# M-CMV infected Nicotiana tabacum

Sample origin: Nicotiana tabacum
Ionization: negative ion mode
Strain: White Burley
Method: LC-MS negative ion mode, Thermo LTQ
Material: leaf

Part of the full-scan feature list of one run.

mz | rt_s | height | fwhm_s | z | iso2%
759.4 | 296 | 3.1e3 | 2 | 1 | -
525.5 | 296 | 1.7e3 | 3 | 1 | -
715.4 | 296 | 1.5e3 | 4 | - | -
520.3 | 296 | 1.2e3 | 3 | - | -
363.3 | 296 | 1.1e3 | 3 | - | -
623.7 | 296 | 7.6e2 | 5 | - | -
584.4 | 296 | 6.2e2 | 3 | - | -
263.3 | 297 | 4.1e3 | 2 | - | -
321.2 | 297 | 2.1e3 | 2 | - | -
273.0 | 297 | 1.2e3 | 2 | - | -
480.5 | 297 | 9.5e2 | 4 | - | -
555.4 | 297 | 8.4e2 | 8 | - | -
737.2 | 297 | 8.2e2 | 6 | - | -
631.1 | 297 | 7.6e2 | 3 | - | -
791.6 | 297 | 6.8e2 | 7 | - | -
709.4 | 297 | 6.5e2 | 4 | - | -
566.4 | 297 | 6.4e2 | 9 | - | -
211.2 | 297 | 1.7e3 | 3 | - | -
686.9 | 297 | 1.4e3 | 1 | - | -
775.5 | 297 | 1.4e3 | 2 | 1 | -
403.2 | 297 | 1.3e3 | 3 | - | -
690.6 | 297 | 9.3e2 | 8 | - | -
545.2 | 297 | 9.2e2 | 5 | - | -
731.3 | 297 | 8.2e2 | 4 | - | -
238.3 | 297 | 8.1e2 | 5 | - | -
755.5 | 297 | 6.2e2 | 8 | - | -
546.5 | 297 | 6.1e2 | 4 | - | -
519.2 | 297 | 2.5e3 | 5 | - | -
411.3 | 297 | 1.2e3 | 5 | - | -
389.0 | 297 | 9.2e2 | 11 | - | -
943.4 | 297 | 8.5e2 | 5 | - | -
912.7 | 297 | 6.7e2 | 7 | - | -
590.4 | 297 | 6.6e2 | 3 | - | -
638.8 | 297 | 6.3e2 | 7 | - | -
518.7 | 298 | 1.5e3 | 6 | - | -
948.4 | 298 | 1.5e3 | 4 | - | -
620.9 | 298 | 1.5e3 | 2 | - | -
182.1 | 298 | 1.5e3 | 76 | - | -
591.2 | 298 | 1.3e3 | 10 | - | -
960.8 | 298 | 7.1e2 | 3 | - | -
581.4 | 298 | 1.4e3 | 4 | 1 | -
624.9 | 298 | 8.6e2 | 10 | - | -
753.2 | 298 | 6.5e2 | 4 | - | -
963.0 | 299 | 2.5e3 | 3 | - | -
551.2 | 299 | 2.2e3 | 2 | - | -
236.2 | 299 | 1.8e3 | 2 | - | -
379.3 | 299 | 1.0e3 | 8 | - | -
622.5 | 299 | 9.9e2 | 8 | - | -
350.3 | 299 | 8.1e2 | 3 | - | -
733.4 | 299 | 7.2e2 | 5 | - | -
357.3 | 299 | 2.4e3 | 6 | 1 | -
376.3 | 299 | 1.3e3 | 7 | - | -
370.7 | 299 | 1.2e3 | 4 | - | -
334.9 | 299 | 9.1e2 | 3 | - | -
835.5 | 299 | 7.6e2 | 7 | - | -
741.4 | 299 | 6.3e2 | 5 | - | -
557.4 | 300 | 2.8e3 | 3 | - | -
323.3 | 300 | 2.4e3 | 2 | - | -
595.5 | 300 | 2.0e3 | 2 | 1 | -
559.4 | 300 | 1.4e3 | 2 | 1 | -
588.2 | 300 | 1.1e3 | 3 | - | -
589.2 | 300 | 7.5e2 | 10 | - | -
489.1 | 300 | 7.0e2 | 5 | - | -
391.1 | 300 | 6.9e2 | 8 | - | -
388.5 | 300 | 6.7e2 | 3 | - | -
601.4 | 300 | 6.4e2 | 13 | - | -
792.7 | 300 | 6.2e2 | 14 | - | -
588.4 | 300 | 1.1e3 | 4 | - | -
586.4 | 300 | 7.9e2 | 5 | - | -
587.3 | 300 | 7.6e2 | 5 | - | -
602.4 | 300 | 7.4e2 | 6 | - | -
475.1 | 300 | 7.3e2 | 3 | - | -
637.4 | 300 | 6.8e2 | 6 | - | -
394.2 | 300 | 6.6e2 | 9 | - | -
310.4 | 301 | 4.5e3 | 2 | - | -
356.8 | 301 | 2.2e3 | 6 | - | -
529.3 | 301 | 9.3e2 | 2 | - | -
983.4 | 301 | 8.2e2 | 4 | - | -
553.4 | 301 | 7.3e2 | 8 | - | -
612.6 | 301 | 6.8e2 | 4 | - | -
661.4 | 301 | 6.2e2 | 4 | - | -
665.1 | 301 | 1.8e3 | 5 | - | -
362.8 | 301 | 1.2e3 | 9 | - | -
710.4 | 301 | 1.1e3 | 2 | - | -
545.4 | 301 | 1.1e3 | 9 | - | -
543.4 | 301 | 1.0e3 | 9 | - | -
396.4 | 301 | 9.0e2 | 6 | - | -
701.4 | 301 | 8.9e2 | 4 | - | -
694.8 | 301 | 8.4e2 | 3 | - | -
364.3 | 301 | 6.5e2 | 17 | - | -
527.3 | 302 | 2.1e3 | 4 | 1 | -
665.3 | 302 | 2.0e3 | 5 | - | -
807.3 | 302 | 1.3e3 | 4 | - | -
541.3 | 302 | 1.0e3 | 7 | - | -
821.5 | 302 | 8.1e2 | 4 | - | -
681.4 | 302 | 6.8e2 | 8 | - | -
204.4 | 302 | 6.5e2 | 4 | - | -
697.1 | 302 | 3.6e3 | 5 | - | -
221.2 | 302 | 2.1e3 | 3 | - | -
443.1 | 302 | 1.5e3 | 2 | - | -
